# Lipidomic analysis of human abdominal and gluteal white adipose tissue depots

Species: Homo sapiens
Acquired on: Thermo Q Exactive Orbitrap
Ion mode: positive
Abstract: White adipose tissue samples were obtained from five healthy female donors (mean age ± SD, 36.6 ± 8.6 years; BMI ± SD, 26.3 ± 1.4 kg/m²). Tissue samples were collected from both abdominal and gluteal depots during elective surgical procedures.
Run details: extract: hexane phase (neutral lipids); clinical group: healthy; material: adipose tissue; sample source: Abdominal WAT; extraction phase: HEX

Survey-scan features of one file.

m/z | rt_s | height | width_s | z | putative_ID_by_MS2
826.6918 | 1042 | 1.2e7 | 13 | 1 |
811.6238 | 1042 | 5.7e6 | 16 | 1 |
808.7027 | 1042 | 1.7e6 | 21 | 1 | C49H94NO7+
764.6773 | 1047 | 3.4e8 | 21 | 1 |
712.6461 | 1047 | 1.4e8 | 16 | 1 | TG 40:0, C43H82O6 [M+NH4]+
717.6011 | 1047 | 1.4e7 | 19 | 1 | C43H82O6 [M+Na]+
864.7653 | 1047 | 8.8e6 | 29 | 1 | C53H102NO7+
467.4101 | 1047 | 2.6e6 | 16 | 1 | C29H55O4+
834.7186 | 1047 | 2.1e6 | 26 | 1 |
733.5751 | 1047 | 2.0e6 | 19 | 1 |
439.3788 | 1047 | 1.9e6 | 24 | 1 |
816.7081 | 1050 | 1.9e8 | 24 | 1 |
800.6767 | 1050 | 5.5e7 | 13 | 1 | C50H90NO6+
769.6321 | 1050 | 3.7e7 | 34 | 1 |
785.6070 | 1050 | 7.1e6 | 32 | 1 |
805.6326 | 1050 | 3.7e6 | 13 | 1 |
821.6633 | 1055 | 2.2e7 | 26 | 1 |
837.6395 | 1055 | 4.3e6 | 29 | 1 |
994.3303 | 1055 | 3.1e6 | 11 | 1 |
880.7178 | 1058 | 2.5e7 | 11 | 1 |
774.6615 | 1058 | 9.4e6 | 13 | 1 | C48H84O6 [M+NH4]+
885.6719 | 1058 | 3.2e6 | 11 | 1 |
854.7244 | 1061 | 2.2e6 | 42 | 1 | TG 51:6, C54H92O6 [M+NH4]+
868.7399 | 1063 | 6.6e7 | 45 | - |
866.7243 | 1063 | 1.8e7 | 19 | 1 | TG 52:7, C55H92O6 [M+NH4]+
871.6801 | 1063 | 2.9e6 | 21 | 1 |
842.7239 | 1066 | 1.0e8 | 24 | 1 | TG 50:5, C53H92O6 [M+NH4]+
847.6792 | 1066 | 1.6e7 | 24 | 1 | C53H92O6 [M+Na]+
918.7552 | 1066 | 1.2e7 | 29 | 1 | TG 56:9, C59H96O6 [M+NH4]+
863.6533 | 1066 | 3.5e6 | 26 | 1 |
840.7089 | 1069 | 2.9e7 | 13 | 1 | TG 50:6, C53H90O6 [M+NH4]+
892.7401 | 1069 | 2.2e7 | 16 | 1 | TG 54:8, C57H94O6 [M+NH4]+
894.7556 | 1071 | 8.1e7 | 19 | 1 |
845.6644 | 1071 | 5.0e6 | 13 | 1 |
897.6947 | 1071 | 3.5e6 | 16 | 1 |
915.6848 | 1071 | 3.4e6 | 29 | 1 |
752.6778 | 1074 | 4.1e7 | 19 | 1 | TG 43:1, C46H86O6 [M+NH4]+
899.7108 | 1074 | 1.4e7 | 29 | 1 |
944.7714 | 1074 | 1.2e7 | 19 | 1 | TG 58:10, C61H98O6 [M+NH4]+
804.7091 | 1076 | 2.6e7 | 24 | 1 | TG 47:3, C50H90O6 [M+NH4]+
757.6331 | 1076 | 8.6e6 | 16 | 1 |
809.6645 | 1076 | 5.8e6 | 21 | 1 |
920.8244 | 1076 | 5.0e6 | 53 | 1 |
949.7265 | 1076 | 2.3e6 | 21 | 1 |
778.6934 | 1079 | 3.2e7 | 32 | 1 | TG 45:2, C48H88O6 [M+NH4]+
924.7724 | 1079 | 3.0e6 | 26 | 1 |
726.6622 | 1082 | 1.8e7 | 16 | 1 | TG 41:0, C44H84O6 [M+NH4]+
783.6487 | 1082 | 7.6e6 | 29 | 1 | C48H88O6 [M+Na]+
731.6176 | 1082 | 4.1e6 | 16 | 1 | C44H84O6 [M+Na]+
892.7972 | 1087 | 1.8e7 | 24 | 1 | C55H106NO7+
873.6952 | 1087 | 1.3e7 | 40 | 1 |
897.7556 | 1087 | 1.0e7 | 26 | 1 | C55H102NaO7+
889.6695 | 1087 | 3.2e6 | 34 | 1 |
861.6956 | 1087 | 1.8e6 | 19 | 1 |
918.7557 | 1090 | 1.1e7 | 16 | - | C59H100NO6+
925.7256 | 1090 | 3.2e6 | 21 | 1 |
835.6801 | 1090 | 2.9e6 | 26 | 1 | C52H92O6 [M+Na]+
923.7110 | 1090 | 2.5e6 | 13 | 1 |
830.7242 | 1092 | 1.4e7 | 34 | 1 | TG 49:4, C52H92O6 [M+NH4]+
968.7712 | 1092 | 3.1e6 | 13 | 1 | C63H102NO6+
869.7435 | 1095 | 4.0e7 | 45 | - |
880.7390 | 1095 | 2.7e6 | 16 | 1 |
797.6637 | 1098 | 4.4e7 | 13 | 1 |
946.7859 | 1098 | 9.5e6 | 18 | 1 |
813.6380 | 1098 | 7.0e6 | 13 | 1 |
866.7799 | 1098 | 4.5e6 | 21 | 1 |
862.7482 | 1098 | 2.1e6 | 39 | 1 |
856.7397 | 1100 | 1.3e7 | 26 | 1 | TG 51:5, C54H94O6 [M+NH4]+
836.7334 | 1103 | 4.1e6 | 16 | 1 |
547.4727 | 1103 | 3.1e6 | 29 | 1 | C35H63O4+
906.7558 | 1103 | 2.0e6 | 29 | 1 | C58H100NO6+
918.8126 | 1106 | 9.7e6 | 47 | 1 |
839.6538 | 1106 | 5.5e6 | 29 | 1 |
521.4573 | 1106 | 5.0e6 | 18 | 1 | C33H61O4+
549.4893 | 1106 | 3.2e6 | 16 | 1 |
818.7243 | 1108 | 1.0e9 | 18 | 1 |
766.6934 | 1108 | 8.2e8 | 16 | 1 | TG 44:1, C47H88O6 [M+NH4]+
823.6789 | 1108 | 3.9e7 | 29 | 1 |
771.6482 | 1108 | 3.0e7 | 16 | 1 | C47H88O6 [M+Na]+
493.4258 | 1108 | 4.9e6 | 24 | 1 | C31H57O4+
787.6236 | 1108 | 4.2e6 | 16 | 1 |
891.6704 | 1108 | 2.5e6 | 26 | - |
519.4416 | 1108 | 2.4e6 | 26 | 1 |
906.8091 | 1108 | 2.4e6 | 13 | 1 |
577.5194 | 1111 | 2.6e6 | 13 | 1 | C37H69O4+
792.7090 | 1113 | 7.3e8 | 29 | 1 | TG 46:2, C49H90O6 [M+NH4]+
467.4105 | 1113 | 4.0e6 | 24 | 1 |
844.6550 | 1113 | 3.6e6 | 34 | - |
970.7861 | 1113 | 3.3e6 | 18 | 1 | C63H104NO6+
523.4731 | 1113 | 3.0e6 | 13 | 1 |
740.6777 | 1116 | 2.5e8 | 16 | 1 |
495.4422 | 1116 | 5.1e6 | 16 | 1 |
844.6744 | 1116 | 2.4e6 | 34 | - |
575.5050 | 1116 | 1.8e6 | 16 | 1 | C37H67O4+
745.6326 | 1119 | 9.4e6 | 16 | 1 |
944.7702 | 1119 | 3.6e6 | 18 | - | C61H102NO6+
828.7079 | 1121 | 6.8e6 | 13 | 1 |
587.5541 | 1121 | 1.8e6 | 13 | 1 |
844.7397 | 1124 | 5.2e8 | 37 | 1 | TG 50:4, C53H94O6 [M+NH4]+
896.7706 | 1126 | 6.2e8 | 18 | 1 | TG 54:6, C57H98O6 [M+NH4]+
901.7256 | 1126 | 2.7e7 | 18 | 1 | C57H98O6 [M+Na]+
849.6949 | 1126 | 2.5e7 | 37 | 1 | C53H94NaO6+
917.7017 | 1126 | 4.6e6 | 16 | 1 |
865.6690 | 1126 | 4.4e6 | 34 | 1 | C53H94KO6+
969.7166 | 1126 | 1.7e6 | 16 | 1 |
894.7555 | 1129 | 9.9e7 | 16 | 1 |
946.7865 | 1129 | 7.1e7 | 13 | 1 |
882.7546 | 1129 | 7.3e6 | 39 | 1 | TG 53:6, C56H96O6 [M+NH4]+
899.7131 | 1129 | 5.0e6 | 16 | 1 |
802.6956 | 1129 | 2.8e6 | 13 | 1 |
888.7666 | 1132 | 3.7e6 | 18 | 1 | C55H98O7 [M+NH4]+
951.7397 | 1132 | 3.3e6 | 16 | 1 |
870.7556 | 1134 | 5.7e8 | 18 | 1 | TG 52:5, C55H96O6 [M+NH4]+
891.6860 | 1134 | 5.2e6 | 26 | 1 |
752.6747 | 1134 | 2.3e6 | 13 | - | TG 43:1, C46H86O6 [M+NH4]+
868.7402 | 1137 | 7.5e7 | 13 | 1 | TG 52:6, C55H94O6 [M+NH4]+
875.7104 | 1137 | 2.7e7 | 29 | 1 | C55H96O6 [M+Na]+
908.7712 | 1137 | 7.0e6 | 31 | 1 | TG 55:7, C58H98O6 [M+NH4]+
870.8434 | 1137 | 3.2e6 | 37 | 1 |
920.7709 | 1140 | 1.5e8 | 13 | 1 |
925.7254 | 1140 | 8.4e6 | 16 | 1 |
873.6984 | 1140 | 4.4e6 | 13 | 1 |
972.8006 | 1140 | 4.2e6 | 18 | 1 | C63H106NO6+
941.7040 | 1140 | 1.8e6 | 16 | 1 |
832.7404 | 1142 | 1.5e8 | 18 | 1 | TG 49:3, C52H94O6 [M+NH4]+
780.7090 | 1142 | 1.3e8 | 16 | 1 | TG 45:1, C48H90O6 [M+NH4]+
785.6638 | 1142 | 9.8e6 | 16 | 1 | C48H90NaO6+
853.6681 | 1142 | 1.8e6 | 18 | 1 | C52H94KO6+
837.6951 | 1145 | 9.5e6 | 16 | 1 |
806.7248 | 1147 | 1.3e8 | 29 | 1 | TG 47:2, C50H92O6 [M+NH4]+
884.7709 | 1147 | 5.1e7 | 21 | 1 |
811.6803 | 1147 | 9.9e6 | 26 | 1 | C50H92O6 [M+Na]+
889.7264 | 1147 | 3.5e6 | 18 | 1 |
804.7806 | 1147 | 3.0e6 | 13 | 1 |
858.7559 | 1150 | 9.9e7 | 29 | 1 | TG 51:4, C54H96O6 [M+NH4]+
754.6934 | 1150 | 5.3e7 | 13 | 1 | TG 43:0, C46H88O6 [M+NH4]+
863.7113 | 1150 | 8.2e6 | 16 | 1 | C54H96O6 [M+Na]+
759.6493 | 1150 | 4.3e6 | 10 | 1 | C46H88NaO6+
948.8021 | 1153 | 6.7e7 | 13 | 1 |
927.7414 | 1153 | 1.2e7 | 21 | 1 | C59H100O6 [M+Na]+
934.7868 | 1153 | 5.4e6 | 16 | 1 | TG 57:8, C60H100O6 [M+NH4]+
953.7565 | 1153 | 4.4e6 | 13 | 1 |
921.8317 | 1153 | 2.9e6 | 21 | - |
943.7090 | 1153 | 2.2e6 | 31 | 1 |
922.7866 | 1155 | 1.7e8 | 21 | 1 | TG 56:7, C59H100O6 [M+NH4]+
851.7105 | 1158 | 3.9e7 | 29 | 1 | C53H96O6 [M+Na]+
867.6838 | 1158 | 5.5e6 | 13 | 1 |
919.6977 | 1158 | 3.2e6 | 13 | 1 |
575.5041 | 1163 | 5.2e6 | 37 | 1 | C37H67O4+
841.6679 | 1163 | 3.7e6 | 13 | 1 |
603.5353 | 1163 | 2.7e6 | 13 | 1 | C39H71O4+
548.4762 | 1163 | 2.1e6 | 34 | - |
820.7405 | 1166 | 1.4e9 | 18 | 1 | TG 48:2, C51H94O6 [M+NH4]+
825.6951 | 1166 | 3.2e7 | 16 | 1 | C51H94O6 [M+Na]+
521.4575 | 1166 | 7.4e6 | 24 | 1 | C33H62O5 [M+H-H2O]+
872.8407 | 1166 | 6.7e6 | 13 | - |
821.6787 | 1166 | 2.8e6 | 31 | - |
821.8478 | 1166 | 1.9e6 | 13 | - |
547.4733 | 1171 | 4.4e6 | 37 | - | C35H63O4+
846.7558 | 1174 | 1.7e9 | 29 | 1 | TG 50:3, C53H96O6 [M+NH4]+
794.7248 | 1174 | 8.3e8 | 16 | 1 |
549.4886 | 1174 | 7.5e6 | 18 | 1 | C35H65O4+
601.5194 | 1174 | 3.6e6 | 18 | 1 | C39H69O4+
577.5205 | 1174 | 3.4e6 | 13 | 1 |
829.7283 | 1174 | 2.2e6 | 21 | - | C53H97O6+
815.6532 | 1174 | 1.7e6 | 13 | - |
898.7862 | 1176 | 1.1e9 | 21 | 1 | TG 54:5, C57H100O6 [M+NH4]+
903.7419 | 1176 | 1.8e7 | 26 | 1 | C57H100O6 [M+Na]+
799.6792 | 1176 | 1.5e7 | 16 | 1 |
846.6472 | 1176 | 3.5e6 | 29 | - |
573.4887 | 1176 | 2.8e6 | 21 | 1 |
795.6510 | 1176 | 2.8e6 | 16 | - |
919.7167 | 1176 | 1.9e6 | 37 | - |
881.7613 | 1176 | 1.8e6 | 29 | - |
872.7715 | 1184 | 1.6e9 | 24 | 1 |
523.4735 | 1184 | 6.7e6 | 13 | 1 | C33H63O4+
820.6771 | 1184 | 4.3e6 | 31 | - |
599.5049 | 1184 | 2.4e6 | 24 | - |
768.7091 | 1187 | 2.7e8 | 16 | 1 |
948.8023 | 1187 | 4.9e7 | 16 | 1 |
773.6655 | 1187 | 7.3e6 | 16 | 1 |
495.4416 | 1187 | 4.1e6 | 26 | 1 |
872.8859 | 1187 | 2.8e6 | 21 | - |
872.8609 | 1189 | 9.3e6 | 26 | - |
872.6574 | 1189 | 3.3e6 | 18 | - |
855.7418 | 1189 | 2.9e6 | 18 | 1 |
974.8232 | 1189 | 2.0e6 | 31 | 1 | TG 60:9, C63H104O6 [M+NH4]+
874.8667 | 1189 | 1.8e6 | 18 | - |
877.7261 | 1192 | 3.6e7 | 24 | 1 |
910.7874 | 1194 | 9.4e6 | 23 | 1 | TG 55:6, C58H100O6 [M+NH4]+
893.7022 | 1194 | 5.1e6 | 21 | 1 |
806.7225 | 1194 | 3.3e6 | 18 | 1 | TG 47:2, C50H92O6 [M+NH4]+
945.7103 | 1194 | 2.1e6 | 21 | - |
922.7865 | 1197 | 2.7e8 | 13 | 1 |
927.7409 | 1197 | 9.0e6 | 13 | 1 |
834.7562 | 1200 | 4.4e8 | 16 | 1 | TG 49:2, C52H96O6 [M+NH4]+
886.7865 | 1200 | 2.1e8 | 18 | 1 | TG 53:4, C56H100O6 [M+NH4]+
782.7246 | 1200 | 5.5e7 | 13 | 1 | TG 45:0, C48H92O6 [M+NH4]+
839.7110 | 1200 | 1.4e7 | 23 | 1 |
891.7413 | 1200 | 7.4e6 | 21 | 1 |
787.6787 | 1200 | 2.5e6 | 13 | - | C48H92NaO6+
780.7082 | 1202 | 3.8e6 | 16 | 1 | TG 45:1, C48H90O6 [M+NH4]+
896.7710 | 1205 | 8.5e7 | 13 | 1 | TG 54:6, C57H98O6 [M+NH4]+
860.7717 | 1207 | 5.8e8 | 13 | 1 | TG 51:3, C54H98O6 [M+NH4]+
950.8176 | 1207 | 1.2e8 | 16 | 1 | TG 58:7, C61H104O6 [M+NH4]+
865.7264 | 1207 | 2.1e7 | 13 | 1 |
936.8025 | 1207 | 7.5e6 | 18 | 1 | TG 57:7, C60H102O6 [M+NH4]+
976.8323 | 1207 | 4.3e6 | 26 | 1 | TG 60:8, C63H106O6 [M+NH4]+
901.7302 | 1207 | 3.5e6 | 13 | 1 |
881.6998 | 1207 | 2.5e6 | 13 | 1 |
563.5044 | 1207 | 1.9e6 | 16 | 1 | C36H67O4+
535.4732 | 1207 | 1.7e6 | 21 | 1 |
808.7407 | 1210 | 3.5e8 | 13 | 1 |
912.8022 | 1210 | 2.1e7 | 21 | 1 | TG 55:5, C58H102O6 [M+NH4]+
813.6954 | 1210 | 1.4e7 | 16 | 1 |
955.7729 | 1210 | 4.3e6 | 13 | 1 | C61H104NaO6+
945.7326 | 1213 | 2.7e6 | 13 | 1 |
391.2849 | 1213 | 2.6e6 | 36 | - |
924.8024 | 1215 | 5.0e8 | 16 | 1 | TG 56:6, C59H102O6 [M+NH4]+
929.7572 | 1215 | 1.9e7 | 16 | 1 | C59H102O6 [M+Na]+
938.8142 | 1215 | 3.1e6 | 37 | - |
925.7088 | 1215 | 2.5e6 | 10 | - |
925.9023 | 1215 | 1.9e6 | 13 | - |
782.7247 | 1218 | 6.6e7 | 10 | 1 | TG 45:0, C48H92O6 [M+NH4]+
879.7417 | 1221 | 4.5e7 | 13 | 1 |
895.7162 | 1221 | 5.0e6 | 13 | 1 |
898.8785 | 1221 | 1.9e6 | 18 | - |
874.8769 | 1223 | 1.6e7 | 13 | - |
575.5046 | 1223 | 9.5e6 | 44 | - | C37H67O4+
874.9020 | 1223 | 5.9e6 | 13 | - |
857.7629 | 1223 | 3.1e6 | 13 | - |
905.7564 | 1228 | 1.9e7 | 16 | 1 |
900.8955 | 1228 | 9.6e6 | 16 | 1 |
900.8760 | 1228 | 7.0e6 | 16 | 1 |
603.5360 | 1228 | 5.4e6 | 18 | 1 | C39H71O4+
901.9248 | 1228 | 2.5e6 | 11 | - |
883.7734 | 1228 | 2.1e6 | 24 | - |
848.7724 | 1231 | 2.0e9 | 13 | 1 | TG 50:2, C53H98O6 [M+NH4]+
900.8023 | 1231 | 1.9e9 | 13 | 1 |
853.7271 | 1231 | 2.1e7 | 16 | 1 | C53H98O6 [M+Na]+
831.7421 | 1231 | 3.0e6 | 11 | 1 | C53H99O6+
921.7263 | 1231 | 2.0e6 | 16 | 1 |
848.8574 | 1234 | 1.2e7 | 13 | 1 |
848.7051 | 1234 | 1.1e7 | 13 | - |
549.4889 | 1234 | 1.0e7 | 29 | 1 | C35H66O5 [M+H-H2O]+
849.8416 | 1234 | 4.0e6 | 26 | - |
874.6986 | 1239 | 1.6e7 | 21 | 1 |
874.7168 | 1239 | 1.3e7 | 18 | 1 |
601.5203 | 1239 | 6.5e6 | 26 | 1 | C39H69O4+
857.7613 | 1239 | 3.8e6 | 21 | - |
875.6496 | 1239 | 2.4e6 | 16 | - |
874.9519 | 1239 | 2.0e6 | 16 | - |
874.7874 | 1242 | 2.6e9 | 21 | 1 |
577.5207 | 1242 | 7.0e6 | 21 | 1 |
875.6760 | 1242 | 3.4e6 | 34 | - |
822.8611 | 1242 | 2.6e6 | 18 | - |
875.6253 | 1242 | 2.1e6 | 18 | - |
822.7565 | 1244 | 1.2e9 | 16 | 1 | TG 48:1, C51H96O6 [M+NH4]+
827.7110 | 1244 | 1.4e7 | 26 | 1 | C51H96O6 [M+Na]+
880.7444 | 1244 | 1.4e7 | 31 | 1 |
830.7598 | 1247 | 1.9e6 | 37 | - |
848.8384 | 1249 | 6.3e6 | 8 | - |
576.5078 | 1249 | 3.9e6 | 44 | - |
853.7267 | 1252 | 2.3e7 | 21 | 1 |
849.6891 | 1252 | 5.7e6 | 16 | - |
856.7753 | 1252 | 3.5e6 | 18 | 1 |
849.7078 | 1252 | 3.5e6 | 16 | - |
869.7018 | 1252 | 2.2e6 | 23 | 1 |
939.8200 | 1252 | 1.9e6 | 26 | - |
523.4732 | 1255 | 1.1e7 | 21 | 1 | C33H63O4+
551.5046 | 1255 | 6.9e6 | 16 | 1 | C35H67O4+
796.6632 | 1255 | 4.0e6 | 18 | - |
796.7405 | 1257 | 6.3e8 | 13 | 1 | TG 46:0, C49H94O6 [M+NH4]+
801.6953 | 1257 | 1.4e7 | 16 | 1 | C49H94NaO6+
950.8178 | 1260 | 3.1e7 | 13 | 1 |
834.7553 | 1260 | 9.9e6 | 18 | 1 | TG 49:2, C52H96O6 [M+NH4]+
886.7865 | 1260 | 6.1e6 | 23 | - | TG 53:4, C56H100O6 [M+NH4]+
912.8009 | 1260 | 5.0e6 | 26 | 1 | TG 55:5, C58H102O6 [M+NH4]+
914.8174 | 1262 | 4.6e7 | 23 | 1 | TG 55:4, C58H104O6 [M+NH4]+
930.8348 | 1262 | 1.9e6 | 16 | - |
862.7873 | 1265 | 8.4e8 | 16 | 1 | TG 51:2, C54H100O6 [M+NH4]+
926.8177 | 1265 | 1.7e8 | 16 | 1 | TG 56:5, C59H104O6 [M+NH4]+
867.7419 | 1265 | 2.7e7 | 16 | 1 |
978.8483 | 1265 | 4.9e6 | 26 | 1 | TG 60:7, C63H108O6 [M+NH4]+
931.7732 | 1265 | 4.6e6 | 16 | 1 | C59H104O6 [M+Na]+
810.7563 | 1268 | 1.2e8 | 13 | 1 |
860.7715 | 1268 | 1.5e7 | 13 | 1 | TG 51:3, C54H98O6 [M+NH4]+
832.7770 | 1268 | 4.7e6 | 21 | 1 | C53H98O5 [M+NH4]+
862.7183 | 1268 | 4.2e6 | 13 | 1 |
815.7119 | 1268 | 4.0e6 | 13 | 1 |
883.7171 | 1268 | 2.3e6 | 18 | 1 |
882.7911 | 1268 | 1.9e6 | 36 | - |
935.7298 | 1268 | 1.8e6 | 16 | 1 |
808.7395 | 1270 | 7.4e6 | 13 | 1 |
780.7453 | 1270 | 4.0e6 | 16 | 1 | C49H94O5 [M+NH4]+
934.8215 | 1270 | 2.0e6 | 16 | 1 | C61H108NO5+
361.2226 | 1270 | 1.8e6 | 29 | 1 | Tributyl citrate, C18H32O7 [M+H]+
888.8023 | 1273 | 3.6e8 | 26 | 1 | TG 53:3, C56H102O6 [M+NH4]+
924.8019 | 1273 | 2.9e7 | 13 | 1 | TG 56:6, C59H102O6 [M+NH4]+
893.7575 | 1273 | 1.2e7 | 13 | 1 | C56H102NaO6+
563.5046 | 1273 | 4.6e6 | 21 | 1 | C36H68O5 [M+H-H2O]+
537.4890 | 1273 | 3.3e6 | 16 | 1 | C34H65O4+
917.8321 | 1273 | 3.2e6 | 26 | - |
858.7928 | 1273 | 2.3e6 | 16 | 1 |
391.2849 | 1273 | 2.1e6 | 26 | 1 |
836.7723 | 1275 | 7.6e8 | 13 | 1 | TG 49:1, C52H98O6 [M+NH4]+
952.8329 | 1275 | 3.5e7 | 36 | 1 | TG 58:6, C61H106O6 [M+NH4]+
841.7271 | 1275 | 2.5e7 | 13 | 1 | C52H98O6 [M+Na]+
940.8337 | 1275 | 5.8e6 | 16 | 1 | TG 57:5, C60H106O6 [M+NH4]+
908.8088 | 1275 | 5.7e6 | 8 | 1 | C59H106NO5+
806.7613 | 1275 | 4.5e6 | 26 | 1 | C51H96O5 [M+NH4]+
857.7020 | 1275 | 2.7e6 | 10 | 1 |
975.7574 | 1278 | 2.9e6 | 10 | 1 |
907.7727 | 1281 | 4.4e7 | 16 | 1 |
923.7498 | 1281 | 4.3e6 | 18 | 1 | C57H104KO6+
902.8192 | 1283 | 3.0e9 | 16 | 1 | TG 54:3, C57H104O6 [M+NH4]+
885.7979 | 1283 | 3.2e6 | 13 | 1 |
928.8325 | 1286 | 1.3e8 | 16 | 1 | TG 56:4, C59H106O6 [M+NH4]+
603.5360 | 1286 | 1.7e7 | 29 | 1 | C39H71O4+
902.7258 | 1286 | 1.5e7 | 18 | 1 |
902.8923 | 1286 | 1.3e7 | 18 | 1 |
902.6989 | 1286 | 6.0e6 | 21 | 1 |
902.9653 | 1286 | 4.1e6 | 10 | - |
883.8010 | 1288 | 1.9e6 | 16 | - |
876.8931 | 1294 | 2.1e7 | 16 | 1 |
876.9184 | 1294 | 8.5e6 | 18 | 1 |
859.7771 | 1294 | 3.7e6 | 16 | 1 | C55H102O6 [M+H]+
876.9431 | 1294 | 3.2e6 | 18 | - |
897.7295 | 1294 | 2.4e6 | 16 | 1 |
876.8040 | 1296 | 3.1e9 | 18 | 1 | TG 52:2, C55H102O6 [M+NH4]+
882.7598 | 1299 | 1.6e7 | 18 | 1 |
578.5237 | 1299 | 8.9e6 | 31 | 1 |
910.8222 | 1304 | 2.8e6 | 21 | 1 |
577.5203 | 1307 | 2.2e7 | 31 | - | C37H69O4+
605.5509 | 1307 | 1.8e6 | 16 | - |
850.7883 | 1309 | 2.1e9 | 18 | 1 |
858.7916 | 1309 | 4.9e6 | 31 | 1 |
855.7424 | 1312 | 2.6e7 | 26 | 1 |
871.7166 | 1312 | 2.4e6 | 21 | 1 |
888.8018 | 1314 | 9.0e6 | 31 | 1 | TG 53:3, C56H102O6 [M+NH4]+
806.7614 | 1314 | 2.5e6 | 18 | 1 | C51H96O5 [M+NH4]+
881.7575 | 1317 | 2.5e7 | 21 | - | C55H102O6 [M+Na]+
884.8066 | 1317 | 6.7e6 | 16 | 1 |
575.5047 | 1317 | 2.6e6 | 16 | 1 | C37H67O4+
832.7769 | 1320 | 7.8e6 | 16 | 1 | C53H102NO5+
579.5366 | 1320 | 2.7e6 | 16 | 1 |
824.7724 | 1322 | 9.0e8 | 13 | 1 |
551.5048 | 1322 | 1.9e7 | 16 | 1 | C35H67O4+
523.4735 | 1322 | 3.6e6 | 13 | 1 | C33H64O5 [M+H-H2O]+
862.7868 | 1325 | 4.2e7 | 13 | 1 |
829.7272 | 1325 | 2.3e7 | 16 | 1 |
834.7927 | 1325 | 1.1e7 | 34 | 1 | C53H100O5 [M+NH4]+
845.7019 | 1325 | 1.7e6 | 18 | 1 |
954.8493 | 1328 | 2.8e7 | 16 | 1 | TG 58:5, C61H108O6 [M+NH4]+
914.8176 | 1328 | 2.8e6 | 21 | 1 | TG 55:4, C58H104O6 [M+NH4]+
890.8184 | 1330 | 5.4e8 | 16 | 1 | TG 53:2, C56H104O6 [M+NH4]+
895.7732 | 1330 | 1.7e7 | 18 | 1 | C56H104O6 [M+Na]+
860.8085 | 1330 | 1.1e7 | 18 | 1 |
942.8485 | 1330 | 4.3e6 | 39 | 1 | TG 57:4, C60H108O6 [M+NH4]+
591.5360 | 1330 | 2.8e6 | 24 | 1 | C38H71O4+
838.7876 | 1333 | 1.2e8 | 13 | 1 | TG 49:0, C52H100O6 [M+NH4]+
916.8337 | 1333 | 7.4e7 | 32 | 1 | TG 55:3, C58H106O6 [M+NH4]+
846.7925 | 1333 | 2.0e6 | 16 | 1 | C54H104NO5+
808.7774 | 1335 | 2.1e7 | 16 | 1 | C51H98O5 [M+NH4]+
952.8335 | 1335 | 5.3e6 | 11 | 1 | C61H106O6 [M+NH4]+
843.7433 | 1335 | 5.1e6 | 13 | 1 |
980.8639 | 1335 | 3.5e6 | 29 | 1 | TG 60:6, C63H110O6 [M+NH4]+
921.7888 | 1335 | 2.5e6 | 18 | 1 |
836.7710 | 1338 | 1.9e7 | 13 | 1 |
864.8905 | 1338 | 3.1e6 | 16 | 1 |
565.5206 | 1338 | 2.0e6 | 24 | 1 | C36H69O4+
864.8033 | 1341 | 5.3e8 | 16 | 1 | TG 51:1, C54H102O6 [M+NH4]+
869.7580 | 1341 | 2.1e7 | 16 | 1 | C54H102O6 [M+Na]+
930.7734 | 1341 | 6.8e6 | 16 | 1 |
885.7298 | 1341 | 2.0e6 | 16 | 1 | C54H102KO6+
930.8497 | 1343 | 7.9e8 | 16 | 1 |
935.8036 | 1343 | 3.0e7 | 16 | 1 |
951.7776 | 1343 | 3.4e6 | 16 | 1 |
1003.7948 | 1343 | 2.6e6 | 13 | 1 |
956.8643 | 1346 | 7.6e7 | 16 | 1 | TG 58:4, C61H110O6 [M+NH4]+
782.7607 | 1346 | 7.1e6 | 13 | 1 | C49H96O5 [M+NH4]+
961.8218 | 1346 | 3.0e6 | 16 | 1 | C61H110NaO6+
631.5674 | 1346 | 2.4e6 | 18 | 1 | C41H75O4+
886.8255 | 1349 | 6.1e6 | 16 | 1 |
982.8785 | 1349 | 6.1e6 | 18 | 1 | TG 60:5, C63H112O6 [M+NH4]+
912.8368 | 1349 | 3.5e6 | 13 | 1 |
977.7788 | 1351 | 3.7e6 | 21 | 1 |
909.7882 | 1357 | 4.7e7 | 21 | 1 |
904.7621 | 1357 | 1.5e7 | 16 | 1 |
925.7616 | 1357 | 3.8e6 | 24 | 1 | C57H106KO6+
904.8352 | 1359 | 2.3e9 | 18 | 1 | TG 54:2, C57H106O6 [M+NH4]+
603.5361 | 1359 | 6.9e6 | 18 | 1 | C39H71O4+
905.9843 | 1359 | 2.0e6 | 21 | - |
605.5517 | 1362 | 1.2e7 | 29 | 1 | C39H73O4+
860.8095 | 1365 | 1.3e7 | 13 | 1 |
938.8538 | 1367 | 2.4e6 | 13 | 1 |
878.7482 | 1370 | 8.6e6 | 13 | 1 |
878.8195 | 1372 | 1.9e9 | 19 | 1 | TG 52:1, C55H104O6 [M+NH4]+
577.5204 | 1372 | 1.0e7 | 19 | 1 | C37H69O4+
879.7069 | 1372 | 2.7e6 | 13 | - |
